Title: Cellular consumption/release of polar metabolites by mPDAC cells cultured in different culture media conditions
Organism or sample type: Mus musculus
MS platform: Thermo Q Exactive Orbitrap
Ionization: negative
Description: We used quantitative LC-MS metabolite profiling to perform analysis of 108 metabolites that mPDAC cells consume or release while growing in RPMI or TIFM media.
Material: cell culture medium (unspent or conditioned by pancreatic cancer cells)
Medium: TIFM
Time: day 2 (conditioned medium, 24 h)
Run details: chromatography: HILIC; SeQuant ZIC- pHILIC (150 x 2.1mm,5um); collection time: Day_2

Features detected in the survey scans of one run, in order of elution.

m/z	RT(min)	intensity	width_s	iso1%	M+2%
132.031	8.13	8.0e4	19	-	-
262.051	8.13	6.2e4	18	-	-
122.977	8.13	6.0e4	24	-	-
94.973	8.13	5.5e4	9	-	-
215.094	8.13	5.5e4	39	-	-
463.287	8.13	5.4e4	11	-	-
350.364	8.13	5.3e4	16	-	-
85.195	8.13	5.1e4	8	-	-
232.613	8.13	5.1e4	9	-	-
138.021	8.13	5.1e4	7	-	-
97.521	8.13	4.9e4	14	-	-
136.087	8.13	4.7e4	16	-	-
197.527	8.13	4.6e4	20	-	-
98.810	8.13	4.4e4	8	-	-
87.592	8.13	4.2e4	14	-	-
119.946	8.13	4.2e4	13	-	-
81.552	8.13	4.2e4	14	-	-
329.090	8.13	4.0e4	12	-	-
75.477	8.13	3.4e4	13	-	-
74.230	8.13	3.3e4	12	-	-
85.197	8.13	3.1e4	14	-	-
74.064	8.13	2.7e4	13	-	-
80.289	8.15	1.9e5	13	-	-
154.064	8.15	1.6e5	12	-	-
312.163	8.15	1.3e5	11	-	-
159.496	8.15	1.2e5	13	-	-
123.049	8.15	1.0e5	15	-	-
662.395	8.15	8.7e4	13	-	-
242.105	8.15	6.7e4	28	-	-
222.052	8.15	6.5e4	15	-	-
159.553	8.15	6.1e4	13	-	-
340.956	8.15	6.0e4	8	-	-
668.068	8.15	5.5e4	8	-	-
260.766	8.15	4.8e4	8	-	-
287.176	8.15	4.5e4	14	-	-
104.414	8.15	4.4e4	18	-	-
206.209	8.15	4.4e4	8	-	-
237.872	8.15	4.3e4	15	-	-
360.116	8.15	4.3e4	20	-	-
301.905	8.15	4.2e4	12	-	-
71.795	8.15	4.1e4	18	-	-
80.040	8.15	4.0e4	13	-	-
94.773	8.15	3.6e4	15	-	-
72.690	8.15	3.0e4	15	-	-
98.940	8.15	3.0e4	12	-	-
88.765	8.15	3.0e4	9	-	-
93.443	8.15	2.8e4	9	-	-
98.968	8.17	1.8e5	37	-	-
240.062	8.17	1.7e5	15	-	-
424.130	8.17	1.5e5	15	-	-
261.053	8.17	1.2e5	18	-	-
343.134	8.17	1.2e5	7	-	-
282.036	8.17	1.1e5	21	-	-
89.043	8.17	8.4e4	12	-	-
154.072	8.17	7.7e4	14	-	-
159.436	8.17	6.7e4	7	-	-
163.114	8.17	6.6e4	87	-	-
250.853	8.17	6.0e4	12	-	-
398.133	8.17	5.9e4	18	-	-
469.740	8.17	5.6e4	9	-	-
115.041	8.17	5.3e4	14	-	-
262.058	8.17	5.1e4	19	-	-
90.031	8.17	5.0e4	12	-	-
294.401	8.17	4.9e4	16	-	-
234.057	8.17	4.8e4	24	-	-
484.227	8.17	4.8e4	8	-	-
109.794	8.17	4.8e4	12	-	-
384.523	8.17	4.7e4	13	-	-
152.012	8.17	4.5e4	14	-	-
556.218	8.17	4.5e4	8	-	-
85.251	8.17	4.4e4	9	-	-
108.137	8.17	4.3e4	16	-	-
162.539	8.17	4.1e4	16	-	-
80.141	8.17	4.1e4	14	-	-
117.436	8.17	4.1e4	15	-	-
115.603	8.17	4.0e4	15	-	-
201.637	8.17	3.9e4	7	-	-
97.989	8.17	3.8e4	14	-	-
130.847	8.17	3.7e4	16	-	-
102.876	8.17	3.7e4	14	-	-
77.757	8.17	3.6e4	14	-	-
158.589	8.17	3.6e4	19	-	-
85.200	8.17	3.2e4	11	-	-
88.799	8.17	3.1e4	12	-	-
73.602	8.17	2.8e4	16	-	-
118.042	8.19	1.9e5	14	-	-
198.036	8.19	1.3e5	24	-	-
477.241	8.19	1.1e5	11	-	-
242.043	8.19	8.0e4	16	-	-
381.120	8.19	7.9e4	14	-	-
523.372	8.19	7.8e4	13	-	-
293.178	8.19	7.8e4	49	-	-
259.050	8.19	7.7e4	16	-	-
256.743	8.19	6.2e4	15	-	-
335.149	8.19	5.9e4	14	-	-
488.229	8.19	5.8e4	7	-	-
216.296	8.19	5.4e4	16	-	-
284.026	8.19	5.3e4	21	-	-
586.762	8.19	5.2e4	15	-	-
188.418	8.19	4.9e4	16	-	-
245.160	8.19	4.9e4	16	-	-
149.317	8.19	4.8e4	13	-	-
159.433	8.19	4.7e4	18	-	-
264.922	8.19	4.5e4	13	-	-
119.312	8.19	4.5e4	13	-	-
107.594	8.19	4.2e4	14	-	-
189.098	8.19	4.2e4	14	-	-
85.209	8.19	4.1e4	11	-	-
232.615	8.19	4.1e4	9	-	-
99.418	8.19	3.8e4	9	-	-
211.733	8.19	3.8e4	18	-	-
89.206	8.19	3.7e4	22	-	-
81.197	8.19	3.6e4	11	-	-
227.529	8.19	3.6e4	14	-	-
91.713	8.19	3.5e4	15	-	-
74.844	8.19	3.4e4	13	-	-
74.239	8.19	3.0e4	9	-	-
74.024	8.21	1.9e5	14	-	-
157.086	8.21	1.6e5	13	-	-
417.141	8.21	1.3e5	14	-	-
191.053	8.21	1.3e5	15	-	-
865.180	8.21	8.6e4	13	-	-
189.078	8.21	7.3e4	24	-	-
340.991	8.21	5.9e4	7	-	-
495.118	8.21	5.7e4	25	-	-
250.850	8.21	5.5e4	18	-	-
133.993	8.21	5.1e4	27	-	-
115.004	8.21	5.1e4	18	-	-
129.057	8.21	5.0e4	16	-	-
262.044	8.21	4.9e4	7	-	-
76.040	8.21	4.8e4	12	-	-
85.206	8.21	4.8e4	16	-	-
150.205	8.21	4.8e4	16	-	-
128.692	8.21	4.7e4	15	-	-
506.354	8.21	4.4e4	12	-	-
168.752	8.21	4.2e4	15	-	-
146.693	8.21	4.0e4	12	-	-
86.409	8.21	3.8e4	18	-	-
79.106	8.21	3.7e4	15	-	-
93.007	8.21	3.6e4	13	-	-
74.215	8.21	3.5e4	15	-	-
121.884	8.21	3.3e4	14	-	-
111.491	8.21	3.3e4	13	-	-
83.742	8.21	3.2e4	11	-	-
72.391	8.21	3.0e4	13	-	-
121.235	8.21	2.9e4	8	-	-
423.933	8.23	1.4e5	7	-	-
159.492	8.23	1.2e5	13	-	-
273.103	8.23	9.9e4	11	-	-
359.137	8.23	8.8e4	14	-	-
105.986	8.23	4.4e4	13	-	-
113.000	8.23	4.3e4	18	-	-
165.602	8.23	3.7e4	22	-	-
114.935	8.23	3.7e4	32	-	-
202.050	8.25	7.1e4	15	-	-
314.120	8.25	5.5e4	8	-	-
133.015	8.25	4.8e4	50	-	-
159.549	8.25	4.7e4	16	-	-
227.131	8.25	4.0e4	11	-	-
156.089	8.27	2.2e5	15	-	-
321.166	8.27	1.7e5	6	-	-
188.095	8.27	1.3e5	35	-	-
94.978	8.27	8.8e4	14	-	-
138.972	8.27	6.0e4	45	-	-
98.818	8.27	2.0e4	5	-	-
238.004	8.29	2.1e5	27	-	-
149.047	8.29	1.0e5	13	-	-
157.085	8.29	8.2e4	5	-	-
140.073	8.29	7.3e4	56	-	-
502.107	8.29	5.8e4	11	-	-
304.064	8.29	5.5e4	9	-	-
166.027	8.29	4.8e4	9	-	-
323.050	8.29	4.5e4	9	-	-
482.273	8.29	4.1e4	6	-	-
384.166	8.31	6.1e4	8	-	-
208.995	8.31	5.7e4	9	-	-
108.030	8.31	4.5e4	12	-	-
339.203	8.31	3.6e4	17	-	-
107.935	8.31	2.7e4	14	-	-
165.021	8.33	5.8e4	70	-	-
135.046	8.33	4.1e4	15	-	-
258.003	8.33	4.0e4	13	-	-
118.928	8.33	3.0e4	11	-	-
256.238	8.33	2.8e4	42	-	-
304.983	8.35	1.4e5	8	-	-
354.035	8.35	1.2e5	15	-	-
276.014	8.35	1.2e5	15	-	-
173.058	8.35	8.0e4	9	-	-
325.187	8.35	5.5e4	43	-	-
415.014	8.35	4.6e4	14	-	-
225.073	8.35	4.1e4	11	-	-
86.000	8.35	2.6e4	15	-	-
100.005	8.35	2.0e4	37	-	-
278.987	8.37	1.2e5	12	-	-
192.913	8.37	6.1e4	33	-	-
286.973	8.37	5.5e4	11	-	-
511.998	8.37	4.5e4	8	-	-
382.961	8.37	2.3e4	7	-	-
256.061	8.39	2.6e4	7	-	-
416.010	8.41	2.0e5	17	18	18
